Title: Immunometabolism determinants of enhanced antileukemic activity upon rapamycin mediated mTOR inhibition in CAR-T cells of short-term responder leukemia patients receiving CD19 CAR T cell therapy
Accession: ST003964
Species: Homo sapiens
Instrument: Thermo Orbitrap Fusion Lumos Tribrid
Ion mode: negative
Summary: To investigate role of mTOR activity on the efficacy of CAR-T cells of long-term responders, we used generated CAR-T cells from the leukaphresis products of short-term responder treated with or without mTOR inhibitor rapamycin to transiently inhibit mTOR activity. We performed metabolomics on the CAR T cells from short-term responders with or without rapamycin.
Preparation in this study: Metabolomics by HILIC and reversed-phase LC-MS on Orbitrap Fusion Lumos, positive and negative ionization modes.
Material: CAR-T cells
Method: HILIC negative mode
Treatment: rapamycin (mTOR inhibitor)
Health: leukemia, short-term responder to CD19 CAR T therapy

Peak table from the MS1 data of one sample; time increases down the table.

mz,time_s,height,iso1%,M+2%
717.2163,653,8.7e4,-,-
419.6668,653,5.7e4,-,-
153.0854,653,5.4e4,-,-
201.0771,653,4.9e4,-,-
265.0640,653,4.7e4,-,-
341.0951,653,4.6e4,-,-
149.0954,653,4.6e4,-,-
652.1679,653,4.5e4,-,-
581.1114,653,4.2e4,-,-
194.9058,654,1.7e5,-,-
247.0531,654,8.5e4,-,-
201.9969,654,6.9e4,-,-
271.0298,654,6.5e4,-,-
189.0266,654,5.9e4,-,-
337.0589,655,3.9e5,-,-
85.0044,655,2.5e5,-,-
451.0980,655,1.9e5,-,-
607.1941,655,1.8e5,-,-
629.1764,655,1.5e5,-,-
419.0621,655,1.3e5,-,-
208.9346,655,7.5e4,-,-
254.0525,655,7.3e4,-,-
264.0659,655,5.7e4,-,-
533.1013,655,5.3e4,-,-
647.1404,655,4.7e4,-,-
172.9580,655,1.9e5,-,-
381.1251,655,1.7e5,-,-
232.9249,655,1.3e5,-,-
515.1368,656,1.3e5,-,-
693.2144,656,1.1e5,-,-
377.1001,656,6.4e4,-,-
410.1482,656,6.0e4,-,-
297.0471,656,4.6e4,-,-
99.0452,656,4.4e4,-,-
671.2333,656,1.3e5,-,-
112.9226,656,1.2e5,-,-
335.0678,656,7.7e4,-,-
232.9753,656,4.4e4,-,-
122.0478,657,4.9e5,-,-
161.0456,657,3.8e5,7,-
131.0350,657,2.4e5,-,-
99.0088,657,1.3e5,-,-
240.0028,657,5.6e4,-,-
114.9205,657,5.0e4,-,-
513.1464,657,4.7e4,-,-
318.0353,657,4.2e4,-,-
389.1695,657,5.0e5,7,-
195.0449,657,3.1e5,-,-
191.0198,657,3.0e5,-,-
122.9757,657,1.8e5,-,-
79.9553,657,9.6e4,-,-
103.0037,657,6.8e4,-,-
240.0834,657,6.2e4,-,-
285.9787,657,5.8e4,-,-
136.0067,657,5.5e4,-,-
133.0143,657,5.4e4,-,-
237.5929,657,4.4e4,-,-
171.0663,658,2.2e5,9,-
735.2718,658,1.6e5,27,15
233.1547,658,1.1e5,-,-
406.0506,658,9.2e4,-,-
235.0225,658,8.5e4,-,-
245.9836,658,7.9e4,-,-
127.0765,658,5.5e4,-,-
341.9661,658,4.8e4,-,-
757.2533,659,1.6e5,39,-
449.1749,659,1.1e5,-,-
165.0194,659,6.4e4,-,-
157.0505,659,5.1e4,-,-
165.0750,659,5.1e4,-,-
173.0819,659,4.9e4,-,-
75.0088,659,3.0e5,-,-
375.1263,659,2.7e5,19,-
87.0088,659,2.3e5,-,-
158.9391,659,1.7e5,-,-
285.9997,659,1.2e5,-,-
466.0720,659,1.0e5,-,-
267.0654,659,8.3e4,-,-
333.0788,659,7.9e4,-,-
87.0452,659,6.3e4,-,-
423.0931,659,5.1e4,-,-
203.0922,659,4.1e4,-,-
579.1754,660,2.9e5,22,-
115.0401,660,1.9e5,-,-
335.0756,660,7.7e4,-,-
403.1392,660,6.5e4,-,-
471.1565,660,6.2e4,-,-
166.9937,660,5.7e4,-,-
88.0671,660,2.7e5,-,-
453.1038,660,2.1e5,-,-
295.0501,660,2.1e5,-,-
489.0340,660,2.0e5,-,-
121.0297,660,1.9e5,-,-
123.9021,660,1.6e5,-,-
661.1790,660,1.5e5,-,-
284.2677,660,9.5e4,-,-
287.0518,660,8.2e4,-,-
235.0762,660,6.7e4,-,-
131.0714,660,6.3e4,-,-
99.0088,660,6.0e4,-,-
305.0789,660,5.4e4,-,-
215.0925,660,4.3e4,-,-
179.0382,661,3.5e5,-,-
483.1006,661,3.0e5,17,-
122.9758,661,3.0e5,-,-
98.9720,661,2.9e5,-,-
72.9931,661,2.8e5,-,-
94.9807,661,1.9e5,-,-
333.0741,661,1.5e5,-,-
565.1041,661,1.2e5,18,-
297.0470,661,7.7e4,-,-
259.0732,661,7.0e4,-,-
293.0788,661,4.6e4,-,-
111.0200,661,4.4e4,-,-
87.0088,662,3.0e5,4,-
141.0199,662,1.8e5,-,-
243.0095,662,7.0e4,-,-
124.0074,662,4.7e4,-,-
114.9363,662,4.3e4,-,-
141.0233,662,1.4e5,-,-
125.8999,662,6.1e4,-,-
221.0307,663,9.1e4,-,-
332.0899,663,7.9e4,-,-
225.0295,663,4.9e4,-,-
250.0866,663,4.8e5,9,4
194.9887,663,7.1e4,-,-
306.0265,663,6.8e4,-,-
209.0043,663,6.5e4,-,-
116.9725,664,2.7e5,-,-
119.9470,664,1.4e5,-,-
213.0170,664,1.0e5,-,-
118.9696,664,7.8e4,-,-
183.0063,664,7.1e4,-,-
280.9786,664,5.0e4,-,-
362.9820,664,4.9e4,-,-
121.9441,664,4.4e4,-,-
215.0143,664,4.3e4,-,-
293.0286,664,4.1e4,-,-
195.0445,665,3.5e5,5,-
94.9807,665,2.1e5,-,-
141.0111,665,1.5e5,-,-
522.9523,665,4.9e4,-,-
387.0262,666,3.8e5,-,-
96.9763,666,3.8e5,-,-
469.0293,666,1.4e5,14,-
291.0075,666,1.3e5,-,-
440.9492,666,1.2e5,16,-
373.0105,666,1.0e5,-,-
157.9707,666,8.9e4,-,-
418.9674,666,6.5e4,-,-
224.0233,666,5.0e4,-,-
551.0327,666,5.0e4,-,-
154.9962,666,5.0e4,-,-
143.9914,666,1.7e5,-,-
121.0295,666,1.6e5,-,-
206.0604,668,1.4e5,-,-
388.0297,668,4.5e4,-,-
141.0110,669,1.3e5,-,-
500.9162,669,5.8e4,-,-
358.9462,669,2.1e5,13,-
96.9763,670,4.0e5,-,-
94.9807,670,2.1e5,-,-
116.9286,671,3.5e5,-,-
159.0299,671,4.2e4,-,-
102.0098,671,2.0e5,-,-
93.0095,671,1.5e5,-,-
141.0233,671,1.1e5,-,-
139.8971,671,6.8e4,-,-
197.9632,671,6.2e4,-,-
194.9399,671,4.9e4,-,-
121.0295,672,1.6e5,-,-
200.9863,673,1.2e5,13,-
157.0143,673,5.2e4,-,-
235.0200,674,4.6e4,-,-
94.9807,675,2.3e5,-,-
478.9342,675,4.2e4,-,-
96.9763,675,4.0e5,-,-
276.9429,675,1.6e5,-,-
381.0094,675,5.7e4,-,-
251.0707,675,4.8e4,-,-
116.9286,676,3.6e5,-,-
358.8919,676,6.8e4,-,-
440.8950,676,4.9e4,-,-
124.1219,676,1.7e5,-,-
141.0118,676,1.0e5,-,-
220.0761,677,1.4e5,-,-
418.9131,677,1.1e5,-,-
94.9807,677,2.2e5,-,-
116.9286,678,3.6e5,-,-
87.0088,680,2.2e5,-,-
212.0653,680,2.0e5,8,-
88.0404,680,1.7e5,-,-
130.0622,680,7.6e4,-,-
300.1219,682,7.5e4,-,-
226.0850,682,6.5e4,-,-
130.0510,682,5.5e4,-,-
141.0234,684,9.6e4,-,-
116.9286,685,3.9e5,-,-
113.9890,685,7.7e4,-,-
167.0496,686,1.6e5,-,-
236.9528,686,1.5e5,-,-
367.0305,687,1.2e5,-,-
79.9573,687,5.6e4,-,-
275.0684,687,3.4e5,8,-
278.0428,687,1.4e5,-,-
357.0716,687,5.7e4,-,-
251.0233,687,4.8e4,-,-
115.0401,690,1.8e5,-,-
336.9643,690,1.4e5,14,-
360.9454,690,4.1e4,-,-
336.9099,690,1.4e5,-,-
396.9310,690,1.2e5,-,-
278.9976,690,8.3e4,-,-
396.8766,690,5.1e4,-,-
121.0295,691,1.9e5,-,-
254.9610,692,4.5e5,-,-
94.9806,692,2.5e5,-,-
255.9607,692,4.4e4,-,-
165.0193,693,4.1e5,9,-
338.9847,693,4.5e4,-,-
118.0510,694,1.4e5,-,-
121.0295,695,2.1e5,-,-
213.0169,695,9.1e4,-,-
200.0541,695,4.4e4,-,-
398.9304,695,4.2e4,-,-
328.9591,695,7.5e4,-,-
345.0797,697,4.0e5,10,8
367.0616,697,3.2e5,12,8
231.0276,697,5.1e4,-,-
173.0340,697,8.4e4,-,-
87.0088,698,2.3e5,-,-
99.0087,698,4.2e4,-,-
141.0233,698,6.9e4,-,-
74.0247,699,2.8e5,-,-
156.0278,699,2.7e5,-,-
341.1091,700,4.1e4,-,-
178.9838,701,5.8e4,-,-
282.9577,701,5.4e4,-,-
154.9656,701,1.0e5,-,-
248.9735,701,6.5e4,-,-
257.0155,701,5.8e4,-,-
145.0142,702,8.4e4,-,-
99.0086,702,4.3e4,-,-
112.9894,702,4.2e4,-,-
253.0864,702,3.3e5,7,4
116.9286,703,4.6e5,-,-
335.0896,703,5.8e4,-,-
280.9973,703,5.3e4,-,-
150.0230,703,2.5e5,-,-
198.9905,703,1.0e5,-,-
323.0355,703,9.8e4,-,-
338.9640,703,9.6e4,-,-
301.0535,703,8.3e4,-,-
334.9386,704,2.0e5,23,-
394.9051,704,5.7e4,-,-
314.9281,705,4.0e5,-,-
115.0401,705,1.9e5,-,-
474.8542,705,4.6e4,34,-
370.8689,705,1.7e5,28,-
414.8874,705,8.5e4,-,-
258.9573,706,1.1e5,-,-
257.9607,706,9.2e4,-,-
315.9276,706,8.3e4,-,-
141.0196,706,7.3e4,-,-
294.9423,706,6.3e4,-,-
434.8615,706,7.1e4,-,-
254.9067,706,6.4e4,-,-
145.0617,707,1.8e5,-,-
374.8947,707,1.5e5,-,-
316.9261,707,7.3e4,-,-
94.9806,708,2.6e5,-,-
87.0088,708,2.5e5,-,-
163.0248,708,9.4e4,-,-
197.9938,709,7.8e4,-,-
138.9849,709,4.9e4,-,-
250.9816,709,2.8e5,-,-
252.9785,709,1.2e5,-,-
292.0723,709,6.6e4,-,-
398.1197,710,4.3e5,12,-
214.0486,710,2.2e5,-,-
133.0143,710,2.1e5,-,-
354.0726,710,1.4e5,-,-
195.0510,710,9.9e4,-,-
480.1230,710,9.1e4,15,-
302.1011,710,7.8e4,-,-
484.1680,710,6.4e4,-,-
573.2197,710,6.3e4,-,-
402.1647,711,3.6e5,15,-
128.0353,711,2.8e5,5,-
361.0743,711,7.3e4,-,-
114.0276,711,6.6e4,-,-
146.0589,711,6.5e4,-,-
230.0395,711,9.7e4,-,-
378.9940,712,6.1e4,-,-
303.0512,712,5.6e4,-,-
101.0721,712,4.5e4,-,-
286.9120,712,3.8e5,-,-
288.9088,712,1.7e5,-,-
309.0681,712,1.3e5,-,-
265.0207,712,1.3e5,-,-
203.0206,712,8.7e4,-,-
173.0042,712,8.6e4,-,-
212.9275,712,5.9e4,-,-
287.9116,712,5.6e4,-,-
268.9014,712,5.5e4,-,-
397.0045,713,1.3e5,-,-
145.0689,713,6.3e4,-,-
395.1161,713,6.0e4,-,-
167.0438,713,5.0e4,-,-
391.0713,714,4.6e4,-,-
400.9763,714,4.2e4,-,-
278.0005,714,2.7e5,-,-
162.0155,714,2.0e5,-,-
272.0864,714,1.6e5,-,-
325.1254,716,2.9e5,15,-
161.0092,716,2.0e5,-,-
74.0247,716,1.7e5,-,-
364.0741,716,8.3e4,-,-
161.0456,716,4.8e5,8,-
284.0987,716,4.0e5,9,-
130.0510,716,3.2e5,-,-
242.0518,716,2.2e5,6,-
225.0616,716,1.5e5,-,-
88.0404,716,1.5e5,-,-
99.0088,716,1.2e5,-,-
221.0123,716,9.8e4,-,-
196.0228,716,9.6e4,-,-
125.0244,716,8.9e4,-,-
360.0292,716,6.8e4,-,-
315.9818,716,5.3e4,-,-
415.0350,716,4.6e4,-,-
156.0302,716,4.3e4,-,-
87.0088,717,4.2e5,4,-
278.0258,717,3.4e5,9,-
186.0384,717,1.4e5,-,-
256.0439,717,1.3e5,-,-
359.1197,717,1.2e5,-,-
277.0330,717,6.9e4,-,-
159.0299,717,5.8e4,-,-
112.0404,717,4.7e4,-,-
294.9967,717,4.3e4,-,-
141.0218,717,5.5e4,-,-
337.9654,717,4.3e4,-,-
391.9700,717,4.2e4,-,-
253.0864,718,3.4e5,9,-
114.0197,718,1.5e5,-,-
222.0619,718,1.5e5,-,-
209.0602,718,8.0e4,-,-
236.1054,718,6.7e4,-,-
188.0565,718,8.2e4,-,-
152.9863,718,5.5e4,-,-
94.9807,719,2.5e5,-,-
311.1098,719,4.9e4,-,-
355.9781,719,6.2e4,-,-
221.1547,719,6.1e4,-,-
141.0227,719,5.4e4,-,-
116.9286,720,4.9e5,-,-
258.0707,720,5.8e4,-,-
94.9806,722,2.4e5,-,-
113.0357,722,2.4e5,-,-
210.9691,722,4.8e4,-,-
295.0524,722,4.3e4,-,-
296.0517,722,3.5e5,7,-
213.0493,722,2.8e5,-,-
305.0116,722,1.4e5,-,-
388.0141,722,8.8e4,-,-
285.0817,722,8.5e4,-,-
368.0842,722,6.9e4,-,-
378.0550,722,6.4e4,-,-
182.0223,722,6.3e4,-,-
334.0076,722,5.4e4,-,-
115.0401,723,1.9e5,-,-
200.0329,723,7.3e4,-,-
127.0013,724,2.5e5,-,-
115.0401,724,2.0e5,-,-
336.9099,724,1.0e5,-,-
167.9972,724,5.1e4,-,-
141.0105,724,4.4e4,-,-
141.0118,724,4.1e4,-,-
292.9459,725,3.2e5,-,-
236.9713,725,2.5e5,7,15
293.8911,725,1.3e5,-,-
237.9496,725,1.0e5,-,-
294.9422,725,6.6e4,-,-
251.0051,725,5.4e4,-,-
235.9205,725,5.4e4,-,-
288.8988,725,5.2e4,-,-
394.9051,725,4.9e4,-,-
272.8832,725,4.8e4,-,-
174.0884,725,4.5e4,-,-
236.9168,725,4.5e4,-,-
175.9534,725,4.2e4,-,-
239.9451,725,4.7e4,-,-
146.9660,726,1.0e5,-,-
96.9763,726,5.0e5,-,-
156.9975,726,2.8e5,-,-
87.0088,726,2.6e5,-,-
334.9386,726,2.1e5,-,-
336.9642,726,1.1e5,-,-
176.9495,726,1.0e5,-,-
